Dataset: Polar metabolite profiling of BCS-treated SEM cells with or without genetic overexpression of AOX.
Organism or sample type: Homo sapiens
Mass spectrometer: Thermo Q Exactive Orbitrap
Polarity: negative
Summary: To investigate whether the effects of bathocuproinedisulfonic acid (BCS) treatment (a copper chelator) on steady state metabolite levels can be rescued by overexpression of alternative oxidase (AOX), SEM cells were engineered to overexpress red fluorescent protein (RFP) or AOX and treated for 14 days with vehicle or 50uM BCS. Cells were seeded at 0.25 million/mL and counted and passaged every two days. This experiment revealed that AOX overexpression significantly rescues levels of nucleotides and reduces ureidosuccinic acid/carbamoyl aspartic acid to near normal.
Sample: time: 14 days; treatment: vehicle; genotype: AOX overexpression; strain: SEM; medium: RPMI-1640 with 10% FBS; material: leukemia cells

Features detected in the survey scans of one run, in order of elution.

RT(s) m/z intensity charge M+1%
699 517.996 7.6e4 - -
699 126.020 7.3e4 - -
700 213.186 1.1e5 - -
700 643.119 1.0e5 1 24
700 468.959 7.7e4 1 22
702 279.036 6.6e4 - -
702 143.108 8.6e5 - -
702 112.988 2.8e5 - -
702 391.982 9.5e4 - -
702 93.001 7.9e4 - -
702 167.045 7.2e4 - -
702 235.027 6.5e4 - -
703 393.048 2.5e5 1 14
703 389.985 1.8e5 - -
703 313.004 1.4e6 1 8
703 390.981 7.1e5 - -
703 75.009 6.1e5 - -
703 267.036 3.7e5 1 10
703 427.053 3.6e5 1 12
703 312.008 3.3e5 - -
703 100.988 1.8e5 - -
703 409.099 1.5e5 1 14
703 185.987 1.5e5 - -
703 205.035 9.7e4 - -
703 175.032 9.0e4 - -
705 166.044 3.6e5 - -
705 210.034 2.2e5 - -
705 441.050 1.6e5 1 11
705 340.982 6.8e4 - -
706 432.985 8.3e4 - -
706 277.018 1.2e5 - -
706 617.956 9.4e4 1 20
706 198.064 7.3e4 - -
706 88.966 6.8e4 - -
706 410.990 6.4e4 - -
708 322.971 6.3e4 - -
708 210.972 9.4e5 - -
708 307.011 5.5e5 1 8
708 287.953 3.4e5 - -
708 298.917 3.4e5 1 10
708 321.008 2.7e5 1 9
708 209.976 2.3e5 - -
708 306.015 1.4e5 - -
708 128.968 1.3e5 - -
708 132.995 1.1e5 - -
708 376.894 6.7e4 - -
708 259.007 6.6e4 - -
708 211.972 6.6e4 - -
710 220.939 1.3e6 1 3
710 148.955 2.9e5 - -
710 110.970 2.7e5 - -
710 281.015 1.8e5 - -
710 90.992 1.5e5 - -
710 166.975 8.4e4 - -
710 402.926 6.4e4 - -
710 89.010 6.3e4 - -
711 200.965 3.8e5 - -
711 290.947 2.3e5 - -
711 312.943 1.1e5 1 10
711 88.985 9.7e4 - -
711 202.941 8.3e4 - -
711 306.925 7.4e4 - -
711 200.953 7.3e4 - -
711 201.040 6.7e4 - -
711 153.989 6.6e4 - -
712 588.076 1.8e5 1 26
712 278.998 7.1e4 - -
713 288.949 1.4e6 - -
713 265.020 4.4e5 - -
713 270.939 2.7e5 - -
713 366.927 2.5e5 1 18
713 611.148 2.1e5 1 21
713 289.949 1.7e5 - -
713 273.006 1.5e5 - -
713 269.942 8.7e4 - -
713 348.917 6.8e4 - -
713 614.151 6.3e4 1 18
714 197.978 3.0e5 - -
714 116.983 1.6e5 - -
714 452.082 9.0e4 - -
714 198.954 8.3e4 - -
715 617.155 1.0e5 1 27
716 123.999 1.2e6 - -
716 143.108 8.3e5 - -
716 175.033 8.9e4 - -
717 408.046 3.1e5 - -
717 204.999 2.6e5 - -
717 208.937 8.3e4 - -
717 161.036 7.1e4 - -
717 744.086 6.7e4 - -
718 409.043 1.1e6 - -
719 272.041 2.2e5 1 13
720 391.032 6.4e5 1 16
720 410.047 1.9e5 - -
720 216.909 3.3e5 - -
720 138.971 3.1e5 - -
720 112.988 2.9e5 - -
720 390.036 2.0e5 - -
720 118.942 1.7e5 - -
720 98.956 8.6e4 - -
720 247.057 8.2e4 - -
722 492.932 8.6e4 - -
722 261.073 8.3e4 - -
722 194.928 4.4e5 - -
722 272.992 1.8e5 - -
722 252.462 1.0e5 - -
722 103.004 6.4e4 - -
723 602.906 1.2e5 1 22
723 186.004 5.0e5 - -
723 463.003 2.6e5 1 9
723 142.014 2.5e5 - -
723 286.919 1.8e5 - -
723 484.965 9.6e4 - -
723 362.084 8.3e4 - -
723 174.937 8.0e4 - -
725 402.995 2.1e5 1 12
725 123.009 1.0e6 - -
725 504.930 9.7e5 1 22
725 125.024 8.5e5 - -
725 106.996 7.1e5 - -
725 251.962 4.7e5 - -
725 319.989 1.6e5 - -
725 156.019 6.4e4 - -
726 365.036 5.9e5 - -
726 87.009 3.3e5 - -
726 397.966 1.9e5 - -
726 199.008 1.5e5 - -
726 125.020 1.1e5 - -
726 137.036 9.1e4 - -
726 252.960 8.0e4 - -
726 99.045 6.7e4 - -
726 78.959 6.4e4 - -
728 442.017 2.1e5 - -
728 366.040 8.7e4 - -
728 526.912 6.5e4 - -
728 129.019 1.1e6 - -
728 111.020 9.0e4 - -
728 124.012 6.7e4 - -
728 141.092 6.4e4 - -
728 493.945 6.2e4 - -
729 415.955 2.2e5 - -
730 437.924 1.2e5 1 20
730 293.051 1.1e5 - -
730 220.147 6.2e4 - -
731 363.037 1.5e5 - -
731 290.967 1.5e5 - -
731 375.038 7.8e4 - -
731 108.004 4.2e5 - -
731 372.971 3.3e5 - -
731 294.993 3.0e5 1 9
731 351.057 2.0e5 - -
731 144.111 9.8e4 - -
731 371.975 7.4e4 - -
733 207.015 3.1e5 - -
733 163.025 2.1e5 - -
733 212.989 1.8e5 - -
733 293.997 7.9e4 - -
733 373.972 7.4e4 - -
733 133.087 7.2e4 - -
733 170.995 7.0e4 - -
733 96.009 6.2e4 - -
734 153.989 2.3e5 - -
734 163.061 9.3e4 - -
734 198.065 8.8e4 - -
734 200.174 7.8e4 - -
734 113.061 7.6e4 - -
736 197.910 5.2e5 - -
736 112.012 7.0e4 - -
737 440.945 1.3e5 1 9
737 242.176 7.7e4 - -
737 265.164 7.1e4 - -
737 431.030 7.0e4 - -
739 125.002 7.6e5 - -
739 125.994 4.4e5 - -
739 338.989 4.2e5 - -
739 139.994 4.0e5 - -
739 123.994 1.4e5 - -
739 492.870 1.1e5 - -
739 223.133 8.7e4 - -
739 420.959 8.4e4 - -
739 298.047 8.0e4 - -
740 136.994 9.6e5 - -
740 124.994 5.1e5 - -
740 153.945 2.3e5 - -
740 154.047 2.3e5 - -
740 223.028 1.8e5 - -
740 604.070 1.8e5 1 10
740 419.966 1.6e5 - -
740 639.940 1.5e5 1 17
740 198.009 1.5e5 - -
740 156.004 1.1e5 - -
740 234.158 1.0e5 - -
740 317.946 8.8e4 - -
742 138.986 6.3e5 - -
742 107.991 4.0e5 - -
742 154.985 3.2e5 - -
742 154.994 2.9e5 - -
742 167.989 2.7e5 - -
742 200.994 2.6e5 - -
742 458.902 2.3e5 - -
